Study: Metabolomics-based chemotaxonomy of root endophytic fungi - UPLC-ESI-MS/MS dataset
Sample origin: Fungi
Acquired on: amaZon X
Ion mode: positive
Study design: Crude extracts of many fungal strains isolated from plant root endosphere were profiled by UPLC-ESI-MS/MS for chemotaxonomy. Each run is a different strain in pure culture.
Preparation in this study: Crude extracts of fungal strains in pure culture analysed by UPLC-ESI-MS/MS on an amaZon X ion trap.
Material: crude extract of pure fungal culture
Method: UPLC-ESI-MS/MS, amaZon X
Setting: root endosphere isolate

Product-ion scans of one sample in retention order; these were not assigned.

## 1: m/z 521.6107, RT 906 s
461.346[100]  239.096[50]  462.319[31]  463.289[12]  240.088[10]  503.222[9]  504.433[7]  488.136[6]  464.366[6]  505.318[5]  298.292[5]  295.192[5]  477.324[5]  502.348[5]  474.521[4]  494.363[4]  419.312[4]  339.178[4]  491.318[4]  264.139[4]  454.761[3]  248.119[3]  500.867[3]  495.306[3]  448.330[3]  475.334[3]  280.171[3]  479.336[3]  335.366[2]  428.048[2]  375.329[2]  284.166[2]  474.098[2]  299.187[2]  519.396[2]  341.212[2]

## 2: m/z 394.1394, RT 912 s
134.099[100]  173.058[67]  323.249[52]  268.147[48]  322.219[30]  213.120[21]  199.115[14]  269.167[14]  251.160[14]  267.150[12]  171.118[12]  135.143[12]  174.073[11]  249.113[9]  375.297[9]  282.172[8]  309.151[7]  270.158[6]  201.069[6]  324.189[6]  241.122[6]  377.252[6]  335.372[5]  209.087[5]  283.210[5]  195.133[5]  211.047[5]  376.183[5]  187.137[5]  308.203[4]  235.105[4]  157.113[4]  169.163[4]  221.094[4]  250.129[4]  225.175[4]

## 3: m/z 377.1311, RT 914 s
293.186[100]  251.144[38]  307.219[20]  253.152[20]  357.249[19]  283.234[15]  294.203[14]  339.307[13]  151.155[13]  231.234[12]  269.194[12]  297.194[11]  183.118[11]  252.174[10]  237.149[9]  265.117[8]  249.111[7]  195.126[7]  163.182[7]  227.151[7]  209.141[7]  213.135[6]  185.115[6]  279.251[6]  171.114[6]  155.152[6]  321.141[6]  197.128[5]  157.069[5]  225.149[5]  241.173[5]  358.297[5]  199.118[5]  335.249[5]  311.265[4]  340.289[4]

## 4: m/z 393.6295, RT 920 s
268.155[100]  269.153[36]  267.143[22]  335.236[13]  199.113[8]  211.141[7]  251.220[6]  309.152[5]  171.154[4]  265.172[4]  291.134[3]  213.129[3]  375.220[3]  253.104[3]  323.224[3]  270.161[3]  310.223[3]  227.153[3]  209.211[3]  249.109[3]  226.147[3]  173.143[3]  239.080[3]  336.325[3]  283.144[3]  252.179[3]  181.104[2]  225.104[2]  305.161[2]  195.135[2]  281.206[2]  223.142[2]  235.084[2]  228.194[2]  241.104[2]  266.224[2]

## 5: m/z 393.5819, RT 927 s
268.161[100]  269.157[42]  267.179[24]  335.237[16]  251.158[8]  199.123[8]  211.151[7]  309.223[6]  270.181[4]  241.190[4]  225.161[4]  336.267[4]  249.080[4]  291.154[4]  157.164[4]  375.272[3]  283.153[3]  213.226[3]  173.140[3]  253.148[3]  323.179[3]  215.160[2]  297.249[2]  227.145[2]  254.171[2]  171.138[2]  239.126[2]  209.076[2]  185.179[2]  224.186[2]  265.224[2]  121.112[2]  131.099[2]  197.107[2]  349.311[2]  181.111[2]

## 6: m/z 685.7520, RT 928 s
683.363[100]  640.149[38]  429.201[32]  681.448[21]  665.331[18]  556.241[17]  636.054[16]  575.807[16]  611.297[14]  662.353[14]  631.542[13]  495.116[13]  631.219[12]  682.834[12]  648.272[12]  547.272[12]  353.085[11]  405.237[10]  393.268[10]  639.867[10]  285.337[10]  678.897[9]  638.272[9]  427.230[9]  680.680[9]  681.961[9]  487.178[8]  548.119[8]  371.177[8]  651.612[8]  625.480[7]  284.928[7]  667.265[7]  649.303[7]  407.178[6]  430.335[6]

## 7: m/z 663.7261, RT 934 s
607.321[100]  551.287[68]  608.256[42]  552.245[22]  511.360[13]  495.220[12]  609.235[6]  661.393[4]  553.270[4]  549.369[4]  411.361[4]  496.281[4]  617.371[2]  336.148[2]  550.415[1]  618.233[1]  381.168[1]

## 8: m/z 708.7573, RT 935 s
663.392[100]  664.306[48]  607.330[25]  608.339[11]  429.307[2]  551.337[2]  665.326[2]  552.293[1]  323.303[1]  609.338[1]  689.370[1]

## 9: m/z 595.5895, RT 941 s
593.454[100]  578.381[32]  577.420[31]  481.271[31]  575.390[27]  367.209[27]  576.275[21]  367.446[18]  577.016[18]  513.412[15]  443.447[15]  368.298[14]  317.242[14]  551.282[14]  395.269[13]  591.359[13]  483.364[12]  497.268[12]  313.207[12]  539.357[12]  311.096[11]  579.420[11]  305.186[10]  549.418[10]  354.219[10]  469.057[10]  558.277[10]  423.190[10]  557.308[10]  473.363[10]  484.347[9]  452.363[9]  520.247[9]  391.142[9]  309.283[9]  425.151[9]

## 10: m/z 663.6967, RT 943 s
607.296[100]  551.273[54]  608.317[36]  552.264[22]  495.268[12]  411.297[10]  549.233[9]  661.426[9]  381.215[5]  496.191[5]  511.364[4]  281.274[4]  609.306[3]  282.269[3]  550.292[3]  659.393[3]  525.434[3]  449.264[2]  450.183[2]  336.223[2]  628.370[2]  647.292[2]  337.234[2]  406.221[2]  489.320[2]  619.267[2]  553.140[2]  623.294[2]  631.242[1]  599.383[1]  321.257[1]  353.273[1]  607.882[1]  643.343[1]  551.773[1]  510.252[1]

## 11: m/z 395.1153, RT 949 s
269.163[100]  377.305[32]  311.205[28]  268.207[24]  270.146[21]  271.173[16]  293.162[14]  337.294[14]  253.156[13]  215.084[12]  251.129[11]  229.210[10]  307.212[9]  177.146[8]  325.224[8]  267.157[8]  378.329[8]  241.207[7]  173.143[7]  227.123[6]  243.199[6]  211.194[6]  297.200[5]  375.252[5]  209.099[4]  213.053[4]  283.150[4]  197.140[4]  299.203[4]  171.104[4]  159.075[4]  187.215[4]  205.134[3]  326.199[3]  376.265[3]  169.064[3]

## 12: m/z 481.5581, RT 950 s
355.184[100]  356.179[20]  325.220[16]  326.201[4]  453.254[3]  357.263[3]  226.247[3]  283.126[2]  284.115[2]  454.353[2]  341.142[2]  465.187[1]  437.146[1]  435.327[1]  463.149[1]  239.103[1]  342.064[1]

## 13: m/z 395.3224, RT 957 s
269.167[100]  377.261[79]  268.162[68]  311.211[39]  267.144[19]  270.127[19]  378.183[17]  293.175[16]  251.152[15]  335.239[14]  173.065[13]  241.186[13]  253.185[13]  227.053[12]  323.206[12]  337.172[11]  336.268[10]  325.173[9]  211.181[9]  380.135[9]  271.180[9]  291.279[8]  229.175[8]  199.101[8]  376.842[8]  255.125[8]  177.113[8]  348.231[7]  195.139[7]  351.194[7]  337.369[7]  295.253[7]  349.209[6]  215.123[6]  265.108[6]  312.280[6]

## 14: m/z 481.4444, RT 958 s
283.141[100]  355.169[73]  465.281[39]  465.002[27]  239.104[24]  325.195[20]  463.289[19]  435.265[17]  356.195[16]  453.281[13]  466.225[13]  177.125[12]  436.241[9]  464.254[8]  284.179[8]  397.183[8]  357.185[7]  438.286[6]  423.274[6]  265.250[5]  450.207[5]  240.163[5]  437.518[5]  227.100[5]  461.492[5]  462.474[5]  464.483[4]  462.194[4]  285.223[4]  365.207[4]  324.241[4]  469.335[4]  452.209[4]  445.300[4]  465.539[4]  195.085[4]

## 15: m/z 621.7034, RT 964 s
619.424[100]  367.275[47]  313.219[16]  581.086[14]  604.277[9]  482.366[9]  368.421[8]  465.273[8]  311.243[8]  466.473[8]  369.207[8]  367.352[8]  602.297[7]  271.180[7]  479.362[7]  616.587[7]  341.250[7]  603.200[7]  314.202[7]  575.368[6]  453.384[6]  467.269[6]  605.468[6]  395.279[5]  504.281[5]  366.885[5]  325.188[5]  277.315[5]  435.210[5]  563.197[5]  599.507[5]  574.838[5]  452.691[5]  481.437[4]  205.178[4]  486.400[4]

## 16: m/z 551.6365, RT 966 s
323.321[100]  298.334[90]  509.328[73]  295.136[52]  324.276[32]  510.390[31]  507.308[30]  253.042[23]  534.383[22]  427.217[22]  549.369[20]  465.191[20]  287.103[19]  511.086[18]  549.535[18]  535.264[17]  548.406[15]  428.300[14]  532.714[14]  423.325[14]  541.991[14]  549.175[13]  547.250[13]  511.310[12]  533.119[12]  409.188[12]  267.209[12]  532.235[12]  506.941[12]  502.086[10]  314.308[10]  471.226[10]  505.047[10]  237.234[10]  504.321[8]  322.157[8]

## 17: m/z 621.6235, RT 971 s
619.413[100]  603.330[25]  313.232[16]  367.260[16]  602.442[14]  339.164[11]  575.365[11]  563.233[8]  395.322[8]  409.272[7]  366.215[7]  605.395[7]  619.785[6]  494.554[6]  325.389[6]  604.552[6]  578.297[5]  454.707[5]  189.139[5]  476.397[5]  185.006[5]  415.245[5]  328.397[5]  577.254[5]  479.490[5]  481.309[4]  574.899[4]  420.959[4]  562.427[4]  341.224[4]  552.311[4]  314.053[4]  450.284[4]  255.157[3]  542.492[3]  492.367[3]

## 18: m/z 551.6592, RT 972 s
298.342[100]  549.491[55]  323.245[49]  509.393[39]  507.273[37]  534.507[35]  532.459[30]  480.405[27]  421.336[26]  295.104[25]  465.112[24]  535.264[23]  375.178[20]  433.164[19]  547.316[16]  476.347[16]  510.306[15]  479.210[15]  263.181[15]  309.134[15]  411.281[15]  425.120[14]  422.149[14]  533.336[14]  533.090[13]  532.058[13]  291.334[13]  483.273[12]  466.022[12]  393.022[12]  216.991[12]  503.991[12]  271.130[11]  215.021[11]  194.897[11]  313.178[11]

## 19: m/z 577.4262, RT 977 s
575.372[100]  535.360[81]  295.177[48]  536.300[24]  253.131[14]  296.144[7]  237.083[7]  561.336[6]  537.403[6]  255.198[5]  560.444[5]  254.082[4]  558.509[4]  269.241[4]  559.145[4]  533.106[4]  521.308[3]  545.205[3]  447.148[3]  559.381[3]  327.148[3]  517.239[3]  405.270[3]  531.174[3]  281.080[3]  325.323[3]  557.420[3]  336.206[3]  339.204[2]  457.272[2]  393.206[2]  174.965[2]  195.037[2]  465.254[2]  558.244[2]  471.345[2]

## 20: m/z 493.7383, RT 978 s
381.251[100]  382.256[18]  269.103[14]  239.181[3]  383.188[3]  477.382[2]  265.183[2]  264.296[2]  254.167[2]  471.738[2]  446.546[1]  341.266[1]  299.214[1]  365.242[1]  270.116[1]  439.151[1]  447.235[1]  369.209[1]  475.345[1]  476.342[1]  297.105[1]  418.053[1]  284.334[1]

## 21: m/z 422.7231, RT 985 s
336.238[100]  134.136[52]  337.206[46]  148.106[20]  338.260[16]  350.249[13]  296.211[12]  322.251[12]  195.061[8]  323.353[7]  351.176[6]  135.125[5]  239.007[3]  378.219[3]  339.229[2]  351.318[2]  377.118[2]  294.201[2]  274.302[2]  133.129[2]  364.169[2]  170.109[2]  194.097[2]  405.342[2]  224.082[2]  120.143[2]  297.336[2]  377.320[2]  376.198[2]  182.082[2]  352.177[1]  246.174[1]  190.172[1]  392.419[1]  149.116[1]  283.224[1]

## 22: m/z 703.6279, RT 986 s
569.290[100]  419.109[53]  701.398[53]  570.367[28]  684.389[21]  503.185[13]  666.213[13]  570.932[11]  335.209[11]  377.116[9]  420.118[9]  570.080[8]  701.727[8]  559.378[7]  571.376[7]  262.936[7]  682.306[7]  628.979[6]  263.112[6]  577.252[6]  293.303[6]  392.255[6]  665.959[6]  521.272[5]  444.938[5]  554.209[5]  517.241[5]  693.241[5]  656.301[4]  231.209[4]  436.365[4]  264.096[4]  673.335[4]  453.147[4]  256.959[4]  686.257[4]

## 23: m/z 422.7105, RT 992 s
336.245[100]  337.221[43]  134.136[29]  148.120[12]  296.242[9]  350.275[9]  322.249[8]  351.255[8]  338.338[4]  352.269[4]  323.197[3]  162.118[3]  120.092[2]  364.365[2]  407.348[2]  135.098[2]  365.269[2]  377.163[1]  376.198[1]  297.220[1]  176.019[1]  406.093[1]  252.087[1]  405.209[1]

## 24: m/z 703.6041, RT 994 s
701.399[100]  701.703[64]  503.224[45]  569.307[40]  419.129[34]  672.541[24]  685.416[20]  643.039[15]  577.263[15]  626.242[13]  631.074[12]  686.367[11]  350.132[11]  410.247[11]  314.324[11]  479.302[11]  513.303[11]  687.545[10]  341.260[10]  445.085[10]  684.369[9]  334.741[9]  563.334[9]  494.378[8]  690.022[8]  683.314[8]  220.957[8]  666.428[8]  635.358[8]  541.772[8]  657.375[8]  659.368[8]  621.903[7]  263.008[7]  449.303[7]  365.416[7]

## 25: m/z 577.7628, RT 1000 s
575.355[100]  559.325[43]  557.472[19]  506.116[12]  558.617[12]  462.178[12]  424.397[11]  263.304[11]  558.411[10]  574.241[10]  377.147[10]  281.273[10]  533.399[10]  380.397[10]  333.089[8]  465.354[8]  514.960[8]  228.087[8]  532.143[8]  295.116[7]  540.413[7]  353.179[7]  535.251[7]  325.347[7]  285.181[7]  557.263[7]  395.297[6]  561.492[6]  512.615[6]  519.181[6]  430.238[6]  367.367[6]  289.085[6]  478.428[6]  558.164[6]  447.320[6]

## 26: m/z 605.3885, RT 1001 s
323.248[100]  603.440[75]  269.242[46]  324.203[21]  255.241[16]  433.260[15]  587.309[12]  467.411[11]  270.292[11]  437.188[8]  551.283[8]  545.279[7]  559.310[6]  297.265[6]  586.081[6]  588.337[5]  385.162[5]  563.393[5]  305.265[4]  348.330[4]  265.267[4]  561.329[4]  447.213[3]  489.311[3]  557.356[3]  291.178[3]  588.097[3]  547.458[3]  303.085[3]  390.209[3]  460.257[3]  577.084[3]  321.211[3]  434.124[3]  600.585[3]  544.531[2]

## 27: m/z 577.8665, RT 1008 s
576.342[100]  297.224[88]  365.132[43]  425.362[36]  575.336[18]  560.277[16]  367.324[15]  559.513[14]  535.430[14]  561.348[13]  255.232[12]  239.219[11]  559.105[10]  558.379[10]  443.307[10]  447.156[9]  347.381[7]  535.054[7]  519.331[7]  389.240[6]  434.359[6]  472.678[6]  265.238[6]  387.072[6]  573.803[6]  342.346[6]  195.068[6]  521.397[6]  475.309[6]  295.325[5]  513.167[5]  426.300[5]  299.021[5]  574.366[5]  325.277[5]  256.147[5]

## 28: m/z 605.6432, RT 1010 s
227.207[100]  603.389[54]  467.360[51]  433.243[32]  255.237[20]  434.218[11]  228.187[10]  269.242[9]  587.416[8]  323.171[7]  283.244[7]  351.195[7]  559.172[7]  437.170[6]  199.157[6]  589.176[5]  588.445[5]  600.390[5]  435.229[4]  595.649[4]  586.077[4]  491.328[4]  558.583[4]  565.281[4]  529.190[4]  495.269[4]  324.150[4]  321.309[4]  401.376[4]  601.447[4]  561.521[3]  343.237[3]  349.172[3]  586.514[3]  344.268[3]  589.527[3]

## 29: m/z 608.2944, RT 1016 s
467.359[100]  606.381[37]  468.351[29]  354.967[13]  469.330[9]  589.416[7]  279.162[6]  351.151[6]  354.301[5]  590.771[4]  227.226[4]  339.185[4]  547.427[4]  340.283[3]  410.835[3]  524.836[3]  270.991[3]  311.201[3]  571.329[3]  329.032[3]  401.276[2]  551.273[2]  199.171[2]  519.558[2]  578.241[2]  550.210[2]  267.866[2]  255.092[2]  592.429[2]  392.361[2]  564.300[2]  591.436[2]  523.428[2]  268.878[2]  563.221[2]  248.241[2]

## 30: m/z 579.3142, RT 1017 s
577.411[100]  297.142[26]  185.072[16]  560.246[14]  239.125[10]  561.336[8]  562.312[7]  469.194[6]  563.250[5]  327.136[5]  575.352[5]  519.306[5]  298.201[4]  317.246[4]  533.150[4]  405.266[4]  227.134[4]  325.208[4]  535.321[4]  385.261[4]  365.149[4]  547.152[4]  425.319[3]  423.308[3]  467.251[3]  442.848[3]  443.267[3]  331.120[3]  507.361[3]  451.445[3]  559.409[3]  534.232[3]  509.248[2]  292.147[2]  447.413[2]  524.304[2]

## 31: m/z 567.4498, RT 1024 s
565.428[100]  367.182[35]  521.410[27]  523.489[21]  319.334[17]  264.248[17]  284.276[16]  368.397[15]  258.959[15]  512.303[13]  524.279[13]  255.044[13]  551.389[12]  439.397[11]  371.080[11]  496.397[11]  339.331[11]  396.178[10]  355.149[10]  283.178[9]  297.366[9]  341.147[8]  320.210[8]  393.147[7]  506.210[7]  525.553[7]  549.319[7]  533.494[7]  550.391[7]  265.276[7]  544.865[7]  548.507[7]  303.147[6]  537.397[6]  498.178[6]  400.178[6]

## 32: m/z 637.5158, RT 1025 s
635.451[100]  339.282[96]  411.303[80]  412.265[20]  635.629[18]  504.338[17]  603.381[13]  579.411[12]  313.346[12]  518.328[10]  619.324[10]  504.802[10]  385.277[9]  620.399[9]  295.190[8]  383.222[8]  340.203[7]  506.959[7]  618.265[7]  553.133[6]  629.272[6]  594.243[6]  558.272[6]  571.241[6]  341.335[5]  573.272[5]  495.241[5]  605.147[5]  608.598[5]  609.491[5]  577.465[5]  215.178[5]  491.428[5]  618.471[4]  506.318[4]  386.360[4]

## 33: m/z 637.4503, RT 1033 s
635.456[100]  339.284[49]  637.448[34]  411.318[11]  340.300[10]  313.279[8]  505.318[7]  517.797[6]  504.238[6]  355.246[6]  553.281[6]  373.259[5]  413.161[5]  504.771[5]  618.307[4]  603.501[4]  620.416[4]  591.304[3]  517.304[3]  396.230[2]  575.498[2]  376.866[2]  593.616[2]  314.213[2]  415.066[2]  589.622[2]  385.247[2]  525.352[2]  577.601[2]  554.211[2]  498.228[2]  577.314[2]  381.245[2]  633.429[2]  457.296[2]  378.336[2]

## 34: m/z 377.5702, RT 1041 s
293.188[100]  251.154[41]  307.188[24]  253.166[24]  294.177[18]  283.203[15]  269.200[12]  297.206[12]  183.128[12]  237.143[10]  227.191[10]  252.207[10]  199.098[10]  308.171[8]  279.200[8]  195.071[7]  197.106[7]  223.155[7]  295.225[6]  157.189[5]  321.249[5]  213.213[5]  284.253[5]  211.103[5]  311.285[5]  209.101[5]  225.115[5]  335.221[5]  265.191[4]  254.214[4]  155.078[4]  171.148[3]  298.236[3]  241.202[3]  267.172[3]  185.084[3]

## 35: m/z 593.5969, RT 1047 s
591.398[100]  295.198[93]  576.534[79]  575.407[77]  313.078[59]  574.342[44]  332.176[42]  367.231[41]  339.305[40]  296.157[37]  573.779[34]  337.218[34]  558.147[34]  527.733[32]  548.285[31]  509.160[31]  315.123[31]  331.206[30]  566.009[28]  547.114[27]  573.161[27]  419.208[25]  571.597[25]  285.252[22]  585.922[22]  472.734[22]  556.142[22]  526.575[21]  550.452[21]  469.117[20]  585.657[20]  427.144[20]  557.135[20]  401.491[20]  298.147[19]  548.561[19]

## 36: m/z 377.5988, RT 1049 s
293.199[100]  251.193[40]  253.133[21]  283.205[20]  307.213[19]  294.167[16]  269.202[14]  195.185[12]  183.115[11]  227.117[11]  252.193[11]  297.207[9]  197.113[9]  279.161[8]  213.139[8]  335.198[7]  171.055[7]  157.093[7]  237.153[6]  265.174[6]  199.157[6]  223.118[5]  225.144[5]  155.082[4]  209.085[4]  308.809[4]  211.109[4]  185.197[4]  125.163[4]  321.135[4]  145.142[4]  298.238[3]  308.164[3]  291.213[3]  311.182[3]  295.208[3]

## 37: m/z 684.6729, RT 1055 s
429.022[100]  430.005[35]  666.613[25]  355.056[24]  431.026[16]  667.539[10]  356.047[6]  356.976[4]  393.243[3]  358.905[3]  324.920[3]  268.905[3]  284.923[3]  360.661[3]  359.985[2]  639.359[2]  640.165[2]  648.621[2]  363.042[2]  649.510[2]  445.994[2]  227.040[2]  374.746[2]  428.158[2]  393.440[1]  359.417[1]  374.941[1]  428.407[1]  640.362[1]  664.571[1]  362.126[1]  668.559[1]  395.304[1]  287.070[1]  361.092[1]  342.952[1]

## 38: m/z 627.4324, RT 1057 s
625.448[100]  375.179[49]  597.305[21]  578.228[16]  585.303[16]  586.336[16]  607.421[15]  415.307[15]  606.712[13]  541.390[13]  607.073[13]  602.759[13]  611.424[12]  610.522[12]  608.676[12]  603.083[11]  479.169[11]  578.469[11]  376.223[11]  440.232[11]  581.283[10]  601.493[10]  369.362[10]  354.287[10]  585.478[9]  503.300[9]  604.910[9]  491.274[9]  567.289[9]  302.953[9]  570.378[9]  393.047[9]  603.725[9]  313.036[8]  542.408[8]  596.391[8]

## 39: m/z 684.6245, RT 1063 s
666.603[100]  429.047[88]  667.566[46]  429.995[31]  355.025[20]  431.036[16]  648.547[8]  355.998[7]  358.940[5]  282.250[5]  268.943[5]  324.948[4]  668.604[4]  357.068[4]  649.578[4]  360.906[3]  362.886[3]  456.423[2]  667.964[2]  285.009[2]  446.021[2]  359.932[2]  373.424[2]  342.979[2]  640.254[2]  393.194[2]  667.059[2]  361.709[2]  428.145[1]  363.814[1]  325.949[1]  384.408[1]  675.585[1]  639.021[1]  665.384[1]  671.568[1]

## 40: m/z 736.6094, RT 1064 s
480.295[100]  481.286[30]  718.536[20]  690.260[11]  269.053[11]  717.429[10]  716.606[7]  478.319[7]  482.260[7]  691.339[6]  394.197[6]  267.245[6]  436.237[5]  393.226[5]  300.267[5]  719.542[5]  437.172[4]  323.125[4]  716.182[4]  253.196[4]  725.124[3]  557.522[3]  556.442[3]  734.439[3]  671.519[3]  254.112[3]  574.443[3]  688.421[3]  538.473[3]  452.314[3]  670.375[2]  213.125[2]  700.301[2]  718.248[2]  689.362[2]  281.138[2]
